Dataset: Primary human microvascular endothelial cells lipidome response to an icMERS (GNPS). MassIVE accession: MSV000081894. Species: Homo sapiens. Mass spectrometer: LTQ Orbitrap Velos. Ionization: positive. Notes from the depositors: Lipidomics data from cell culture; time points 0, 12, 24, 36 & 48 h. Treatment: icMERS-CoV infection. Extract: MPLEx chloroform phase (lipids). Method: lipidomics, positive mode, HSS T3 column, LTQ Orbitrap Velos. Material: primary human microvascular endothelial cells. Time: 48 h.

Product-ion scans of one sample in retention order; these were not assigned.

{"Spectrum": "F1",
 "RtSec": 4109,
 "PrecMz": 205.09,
 "mass_to_charge": [103.9888,121.1082,135.1427,149.1058,187.2113,188.0492],
 "h": [4,8,13,100,7,4]}

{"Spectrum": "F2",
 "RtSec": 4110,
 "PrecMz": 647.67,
 "mass_to_charge": [95.0853,97.1009,107.0853,109.1010,111.1166,115.0752,121.1012,123.1168,125.0960,125.1324,127.1115,135.1168,137.1326,149.1325,151.1481,163.1482,165.1636,167.1430,191.1795,611.6492,629.6580,647.6699],
 "h": [11,14,6,33,13,4,6,19,12,8,4,4,12,21,14,4,4,5,12,5,16,100]}

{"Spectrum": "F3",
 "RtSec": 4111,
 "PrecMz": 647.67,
 "mass_to_charge": [191.1420,571.5567,589.7473,591.5269,611.7051,629.6870],
 "h": [5,4,8,5,38,100]}

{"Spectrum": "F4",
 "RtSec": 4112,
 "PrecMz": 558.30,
 "mass_to_charge": [95.0849,97.1007,102.0372,106.9621,109.1009,111.1163,123.1165,137.1326,149.1325,184.8200,275.2267,539.5851,540.5524],
 "h": [58,35,31,28,90,41,100,51,53,27,29,40,86]}

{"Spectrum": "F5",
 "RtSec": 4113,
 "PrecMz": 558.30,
 "mass_to_charge": [121.1131,123.1627,149.1949,290.3621,298.3683,305.1558,415.3747,443.4569,445.0228,459.3093,485.4344,501.5340,502.4691,514.5181,516.4962,522.6252,529.6340,530.6713,537.7616,539.5418,540.5650,541.4959],
 "h": [9,17,7,7,9,10,9,21,8,9,9,8,19,8,11,8,7,12,14,100,78,24]}

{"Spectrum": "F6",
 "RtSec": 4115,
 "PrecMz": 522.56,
 "mass_to_charge": [504.5571,505.5895],
 "h": [100,40]}

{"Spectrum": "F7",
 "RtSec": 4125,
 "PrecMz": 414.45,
 "mass_to_charge": [358.4166],
 "h": [100]}

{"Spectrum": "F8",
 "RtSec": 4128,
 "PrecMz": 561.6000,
 "mass_to_charge": [151.1433,165.1265,306.3167,309.3512,323.3169,337.4051,338.3847,339.3746,351.3516,365.4471,379.3514,393.4152,407.3528,421.4973,435.4366,449.4414,463.5028,477.5235,491.5737,505.4866,543.5976,561.6050],
 "h": [12,17,14,16,11,15,17,33,13,13,18,15,14,14,17,12,14,19,14,16,100,54]}

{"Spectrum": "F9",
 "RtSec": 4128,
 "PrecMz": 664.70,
 "mass_to_charge": [340.3747,436.4481,590.7221,607.6422,608.4829,611.7108,628.8243,629.7269,630.7042,646.8238,647.7401],
 "h": [7,4,4,4,35,13,7,100,5,33,31]}

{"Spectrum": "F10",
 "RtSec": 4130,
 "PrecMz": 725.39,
 "mass_to_charge": [333.3806,340.0125,351.3622,364.2051,667.8547,668.7173,669.7934,689.8281,706.8119,707.8278,708.5657],
 "h": [10,9,33,5,5,4,8,8,77,100,21]}

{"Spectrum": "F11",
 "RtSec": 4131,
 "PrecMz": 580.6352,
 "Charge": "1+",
 "mass_to_charge": [282.3034,296.3686,300.3708,328.3423,342.4068,561.8138,562.7386,563.6563],
 "h": [9,24,92,6,23,11,72,100]}

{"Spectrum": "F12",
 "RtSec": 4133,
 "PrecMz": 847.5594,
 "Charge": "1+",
 "mass_to_charge": [322.0070,473.5378,491.4995,829.0135,829.9470,830.6549],
 "h": [13,66,100,12,12,11]}

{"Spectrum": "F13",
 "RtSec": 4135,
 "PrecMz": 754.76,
 "mass_to_charge": [364.2490,379.4673,380.4291,481.3961,482.4712,483.5504,494.6505,495.5543,511.5352,523.5585,552.7559,553.6830,613.6040,628.5104,653.7314,671.7916,698.5960,719.7815,727.9005,735.9197,736.7635,737.6233],
 "h": [12,11,29,14,28,30,11,16,14,13,12,15,16,16,21,17,99,11,14,16,100,41]}

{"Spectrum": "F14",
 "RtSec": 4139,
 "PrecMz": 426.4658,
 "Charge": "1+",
 "mass_to_charge": [338.3783,339.3861,340.3939,356.3888,382.4409,426.4668],
 "h": [82,7,7,61,3,100]}

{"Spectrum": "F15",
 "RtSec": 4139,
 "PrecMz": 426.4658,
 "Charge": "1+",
 "mass_to_charge": [338.4166,339.3621,340.3602,356.4015,426.4722],
 "h": [100,52,5,58,36]}

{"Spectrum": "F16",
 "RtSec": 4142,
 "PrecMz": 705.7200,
 "mass_to_charge": [645.7784,669.7404,670.8113,673.7877,687.7382,688.7622],
 "h": [5,10,6,4,100,15]}

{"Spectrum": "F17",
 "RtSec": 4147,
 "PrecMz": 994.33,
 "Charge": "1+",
 "mass_to_charge": [147.0661,149.0449,196.8379,207.0321,221.0845,222.0845,225.0431,226.0427,239.0953,240.0968,281.0509,282.0516,295.1053,299.0618,300.0629,355.0687,359.0276,523.1320,555.3737,647.7420,860.3969,944.4208],
 "h": [14,48,5,16,100,26,62,13,29,9,36,14,11,28,12,8,4,5,5,5,4,4]}

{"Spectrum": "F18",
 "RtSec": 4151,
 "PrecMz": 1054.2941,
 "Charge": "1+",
 "mass_to_charge": [149.0447,207.0320,221.0845,222.0842,225.0430,226.0430,239.0953,266.9991,281.0510,282.0508,285.0099,299.0612,300.0617,341.0175,342.0180,344.9763,355.0699,356.0711,359.0284,360.0301,400.9842,415.0362],
 "h": [78,20,100,21,58,18,28,19,79,30,42,74,21,51,26,18,90,49,43,20,17,30]}

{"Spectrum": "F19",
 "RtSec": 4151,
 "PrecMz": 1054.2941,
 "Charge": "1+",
 "mass_to_charge": [147.0657,149.0449,167.0553,207.0322,209.0117,221.0843,225.0431,239.0947,266.9990,281.0509,285.0094,299.0617,324.9875,326.9655,341.0176,344.9762,355.0699,359.0283,400.9843,415.0363,418.9938,429.0878],
 "h": [16,57,10,13,5,79,47,26,15,80,33,63,4,12,54,17,100,49,20,29,6,11]}

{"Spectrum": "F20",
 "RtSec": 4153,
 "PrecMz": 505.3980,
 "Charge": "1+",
 "mass_to_charge": [123.1115,137.1008,139.1433,151.1789,165.1945,249.2555,253.0290,265.2904,281.2369,283.2757,365.4441,393.4416,417.3821,445.3682,463.2336,475.7570,486.7709,487.5587,488.5133,497.0271],
 "h": [11,5,4,9,7,5,5,6,7,5,7,6,4,4,6,4,8,100,17,6]}

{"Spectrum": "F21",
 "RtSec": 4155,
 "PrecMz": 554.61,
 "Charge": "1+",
 "mass_to_charge": [296.3313,297.3346,298.3380,300.3261,301.3292,535.6010,536.6046,554.6142],
 "h": [25,34,5,3,4,19,5,100]}

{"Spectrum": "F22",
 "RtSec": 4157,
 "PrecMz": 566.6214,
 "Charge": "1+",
 "mass_to_charge": [283.3282,300.3678,310.3804,327.4073,328.4074,352.4160,370.3627,536.6660,548.6760,549.6700],
 "h": [11,100,20,23,8,6,36,5,89,32]}

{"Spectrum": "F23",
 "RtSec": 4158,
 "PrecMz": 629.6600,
 "mass_to_charge": [167.1411,177.2133,191.2144,517.4550,571.7141,572.7348,573.7393,610.6980,611.7468,612.7615],
 "h": [9,4,9,7,9,5,4,6,100,10]}

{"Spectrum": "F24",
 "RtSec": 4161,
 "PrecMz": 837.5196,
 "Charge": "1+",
 "mass_to_charge": [340.0205,445.4906,462.9042,463.5282,780.7717,781.7549,818.8485,819.9084,820.6007],
 "h": [15,60,9,100,8,9,4,12,11]}

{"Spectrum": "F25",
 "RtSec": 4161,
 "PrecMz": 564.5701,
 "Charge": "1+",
 "mass_to_charge": [282.3158,298.3106,326.3420],
 "h": [8,100,9]}

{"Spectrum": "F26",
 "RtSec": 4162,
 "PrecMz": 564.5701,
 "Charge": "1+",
 "mass_to_charge": [298.3338,308.3669,326.3616],
 "h": [100,5,15]}

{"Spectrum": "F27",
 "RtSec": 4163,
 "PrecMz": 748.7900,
 "mass_to_charge": [184.0095,364.2506,688.8378,690.7542,692.7136,702.8634,712.7704,713.7421,716.8155,730.7791,731.7557],
 "h": [12,6,8,5,6,4,9,6,5,100,45]}

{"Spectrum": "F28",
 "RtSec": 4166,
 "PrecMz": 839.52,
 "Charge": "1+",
 "mass_to_charge": [340.3253,341.0959,342.0333,445.5027,446.4722,463.4873,464.5186,465.4821,762.6208,783.7044,792.6801,821.7874,822.4957],
 "h": [9,5,9,39,26,100,56,96,14,6,24,33,23]}

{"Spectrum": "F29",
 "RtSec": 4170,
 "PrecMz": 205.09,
 "mass_to_charge": [102.9962,117.9372,119.9544,121.0997,124.1390,135.1169,166.9435,205.0872],
 "h": [55,56,50,57,54,66,57,100]}

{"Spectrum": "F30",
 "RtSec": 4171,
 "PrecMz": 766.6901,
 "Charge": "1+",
 "mass_to_charge": [467.4876,493.5396,495.4968,507.5054,509.5323,521.5078,523.5254,549.5479,577.6166,749.0731,749.8085],
 "h": [46,24,75,4,5,100,14,31,13,5,13]}

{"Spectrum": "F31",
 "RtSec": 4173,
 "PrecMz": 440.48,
 "mass_to_charge": [244.2638,310.3827,311.3460,312.3625,328.3492,384.4295,396.4615],
 "h": [11,87,44,35,100,13,7]}

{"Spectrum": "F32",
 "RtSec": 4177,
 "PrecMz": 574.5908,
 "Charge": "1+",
 "mass_to_charge": [306.3439,308.3452,334.3754,544.6492,556.6259],
 "h": [100,11,4,5,7]}

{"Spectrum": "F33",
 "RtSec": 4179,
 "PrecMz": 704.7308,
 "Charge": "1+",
 "mass_to_charge": [646.8357,648.6877,668.7742,669.8468,672.7073,686.7430,687.7394],
 "h": [5,5,10,5,6,100,54]}

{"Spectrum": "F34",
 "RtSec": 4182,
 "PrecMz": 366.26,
 "mass_to_charge": [93.0978,94.9589,105.0233,124.9439,197.0594,240.2078,268.2657,301.8738],
 "h": [33,32,35,31,100,30,39,32]}

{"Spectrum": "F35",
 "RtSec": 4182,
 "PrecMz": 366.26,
 "mass_to_charge": [111.0700,135.1040,138.1633,197.1702,226.2496,254.3069,255.2950,279.3214,309.2459,310.3122,311.3051,321.3967,324.3505,325.1974,329.0497,330.3554,338.3947,339.3760,340.2146,348.3523,349.2580,350.4103],
 "h": [12,8,7,7,18,29,15,10,30,38,43,11,17,7,8,7,12,26,6,100,48,7]}

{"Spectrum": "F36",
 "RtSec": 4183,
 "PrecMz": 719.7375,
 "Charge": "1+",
 "mass_to_charge": [435.5320,491.7145,659.8374,663.7722,683.7722,684.7905,687.8221,691.8179,701.0264,701.8176,702.7866],
 "h": [5,4,9,9,24,13,6,4,14,100,87]}

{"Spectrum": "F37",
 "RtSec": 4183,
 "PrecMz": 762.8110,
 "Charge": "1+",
 "mass_to_charge": [95.0851,123.1167,124.9998,184.0733,185.0769,762.8209],
 "h": [4,4,5,100,6,12]}

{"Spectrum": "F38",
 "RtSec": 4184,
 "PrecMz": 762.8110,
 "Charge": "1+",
 "mass_to_charge": [184.0549,577.6754,662.8624,690.8590,702.8878,704.8149,706.7673,726.9073,727.8351,728.9145,731.0291,743.9347,744.9110,745.8635],
 "h": [15,9,5,5,5,10,5,8,9,7,6,7,100,57]}

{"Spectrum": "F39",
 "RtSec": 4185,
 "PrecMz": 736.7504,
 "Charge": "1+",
 "mass_to_charge": [239.2259,253.2546,295.2747,299.2142,313.2215,323.3795,327.2916,337.3573,341.2270,355.3885,369.3709,379.4045,383.3401,397.4133,411.4273,439.4747,663.6867,673.7659,701.7576,706.8214,718.7189,719.7478],
 "h": [7,8,8,7,9,8,9,8,11,7,10,7,9,8,7,7,12,100,31,11,58,77]}

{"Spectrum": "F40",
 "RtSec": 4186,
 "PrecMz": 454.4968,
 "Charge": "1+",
 "mass_to_charge": [216.2322,282.3155,283.3230,284.3312,300.3259,454.4982],
 "h": [23,64,7,37,100,75]}

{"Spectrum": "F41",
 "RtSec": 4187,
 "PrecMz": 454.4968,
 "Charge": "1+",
 "mass_to_charge": [216.2267,283.3431,284.3438,300.3288],
 "h": [35,33,47,100]}

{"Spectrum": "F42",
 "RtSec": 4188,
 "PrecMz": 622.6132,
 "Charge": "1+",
 "mass_to_charge": [267.3064,283.3197,296.3499,298.2855,300.3453,323.3628,324.3589,352.3356,370.3548,398.3911,591.6787,592.6647,604.6985,605.6790],
 "h": [19,10,11,13,22,25,13,11,83,13,48,17,100,38]}

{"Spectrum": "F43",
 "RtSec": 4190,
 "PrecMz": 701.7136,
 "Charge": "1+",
 "mass_to_charge": [281.2410,309.2818,323.2742,337.3332,351.3514,365.3627,379.4204,393.4321,407.4181,435.4890,449.4834,477.5669,491.5205,533.4988,547.5936,575.5712,617.6719,643.8159,645.7208,655.7851,665.7829,683.7615],
 "h": [5,7,6,5,6,7,6,6,7,6,5,6,6,5,5,7,5,8,7,5,11,100]}

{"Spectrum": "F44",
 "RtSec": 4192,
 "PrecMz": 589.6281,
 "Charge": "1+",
 "mass_to_charge": [151.1481,165.1417,193.1890,309.3376,320.3463,337.3679,348.3435,349.4002,351.3924,365.3920,379.4079,393.4226,407.4190,421.4006,435.4899,449.4408,463.4807,477.5088,491.5630,505.5479,519.5967,571.5972],
 "h": [13,9,10,8,9,8,13,8,12,8,11,9,11,11,13,11,11,12,8,12,11,100]}

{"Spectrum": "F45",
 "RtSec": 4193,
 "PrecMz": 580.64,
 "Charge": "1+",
 "mass_to_charge": [282.3344,296.3435,300.3529,324.4039,328.3824,356.4104,561.6605,562.6447,563.6113,580.6409],
 "h": [1,1,4,2,1,4,6,8,4,100]}

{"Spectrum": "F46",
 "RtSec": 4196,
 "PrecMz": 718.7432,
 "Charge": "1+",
 "mass_to_charge": [662.8378,683.8559,700.1758,700.8475,701.7760],
 "h": [4,8,4,26,100]}

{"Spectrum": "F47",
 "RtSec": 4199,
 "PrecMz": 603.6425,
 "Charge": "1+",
 "mass_to_charge": [151.1336,165.1307,193.2357,207.2513,281.3080,309.3637,351.3911,365.4040,379.3224,393.4527,407.4451,421.4643,449.4773,463.5598,477.5664,491.6002,505.5653,533.6123,547.6259,584.7733,585.6890,586.6622],
 "h": [7,9,5,5,5,8,13,8,11,13,9,12,11,11,13,9,11,9,13,5,100,22]}

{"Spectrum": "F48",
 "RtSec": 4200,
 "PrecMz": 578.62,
 "mass_to_charge": [294.3158,298.3102,308.3318,309.3344,324.3628,326.3416,547.6007,560.6137,578.6223],
 "h": [1,1,1,1,1,1,1,1,100]}

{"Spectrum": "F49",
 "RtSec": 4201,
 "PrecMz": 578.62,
 "mass_to_charge": [256.2834,294.3515,298.3208,300.3356,308.3537,309.3618,310.3821,312.3615,322.3925,354.4125,547.6470,548.6636,559.7496,560.6611,561.6371],
 "h": [5,16,10,5,20,26,8,9,5,8,24,8,7,100,42]}

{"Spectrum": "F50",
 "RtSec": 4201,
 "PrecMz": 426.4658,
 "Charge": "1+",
 "mass_to_charge": [272.2948,282.3154,300.3259,328.3572,338.3781,356.3886],
 "h": [5,11,6,35,5,100]}

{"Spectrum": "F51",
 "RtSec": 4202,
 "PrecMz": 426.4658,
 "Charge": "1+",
 "mass_to_charge": [272.3288,300.3696,301.3364,310.3874,314.3795,370.4176,408.4576],
 "h": [62,52,7,5,4,100,5]}

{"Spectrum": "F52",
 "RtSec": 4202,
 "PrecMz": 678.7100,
 "mass_to_charge": [155.1179,323.3309,354.3733,356.3886,565.6114,660.7018,678.7120],
 "h": [2,33,2,2,2,7,100]}

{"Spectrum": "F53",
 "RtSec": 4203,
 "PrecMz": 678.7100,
 "mass_to_charge": [323.3397,354.4310,356.4336,565.6725,643.7431,660.7684,661.7495],
 "h": [100,8,14,10,10,58,90]}

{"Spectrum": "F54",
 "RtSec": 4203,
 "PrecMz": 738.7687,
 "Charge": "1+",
 "mass_to_charge": [191.2258,439.4260,571.5065,596.7297,607.7790,631.6959,650.8045,655.7416,667.7670,673.8013,675.6961,680.7985,681.9806,682.7413,685.7897,687.8169,692.4223,702.6509,703.7473,719.7414,720.7263,721.8002],
 "h": [6,6,6,5,6,7,10,5,7,19,14,9,8,12,16,10,7,7,23,12,100,38]}

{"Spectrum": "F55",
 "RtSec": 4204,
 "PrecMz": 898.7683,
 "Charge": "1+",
 "mass_to_charge": [465.4424,467.4444,551.5792,599.6551,600.6286,601.5864,722.7534,863.9039,880.9078,881.8644],
 "h": [6,9,18,11,29,33,6,4,13,100]}

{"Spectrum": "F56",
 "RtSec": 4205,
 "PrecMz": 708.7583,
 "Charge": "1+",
 "mass_to_charge": [356.3423,382.3492,383.4009,437.4933,623.7900,624.8231,645.7283,647.5402,648.6429,650.6815,652.8727,653.5699,655.7426,662.8066,663.8060,673.0205,673.7704,674.8989,689.8820,690.7512,691.7125],
 "h": [4,4,6,5,10,5,7,23,5,4,7,29,16,18,8,11,100,5,9,60,88]}

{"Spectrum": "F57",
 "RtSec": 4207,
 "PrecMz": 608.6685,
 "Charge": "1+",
 "mass_to_charge": [300.3376,328.3869,370.4017,589.8698,590.8821,591.7000],
 "h": [10,5,33,7,30,100]}

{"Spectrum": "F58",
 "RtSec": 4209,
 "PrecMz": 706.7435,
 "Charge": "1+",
 "mass_to_charge": [382.4151,622.7655,653.7088,670.9260,671.7702,688.7913,689.7475],
 "h": [5,5,14,7,100,19,32]}

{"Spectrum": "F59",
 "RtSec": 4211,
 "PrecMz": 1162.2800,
 "mass_to_charge": [580.9823,581.6765,582.4210],
 "h": [57,100,40]}

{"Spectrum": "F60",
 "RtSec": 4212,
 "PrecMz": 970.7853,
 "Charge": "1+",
 "mass_to_charge": [91.0539,93.0696,95.0852,105.0696,107.0854,109.1010,117.0698,119.0854,121.1011,129.0698,131.0855,133.1011,135.1167,143.0853,145.1010,147.1169,157.1013,159.1169,161.1326,171.1169,203.1795,339.2890],
 "h": [100,63,63,70,37,42,46,71,47,36,64,51,33,27,45,24,25,27,18,25,25,29]}

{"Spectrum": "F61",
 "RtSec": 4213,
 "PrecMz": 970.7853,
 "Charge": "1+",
 "mass_to_charge": [311.2269,339.3015,623.5311,625.5296,627.5873,647.5666,649.5553,651.5511,671.5690,697.5688,935.7610,953.7211],
 "h": [4,19,14,100,5,5,85,10,14,5,6,63]}

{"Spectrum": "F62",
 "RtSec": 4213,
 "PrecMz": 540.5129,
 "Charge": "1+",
 "mass_to_charge": [539.9990,540.6559],
 "h": [15,100]}

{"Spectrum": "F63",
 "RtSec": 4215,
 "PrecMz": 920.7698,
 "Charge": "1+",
 "mass_to_charge": [311.2646,573.5939,575.5844,597.5500,599.5517,601.5974,621.5342,647.5577,649.5869,885.8057,903.8859],
 "h": [7,6,100,5,20,6,14,4,16,4,44]}
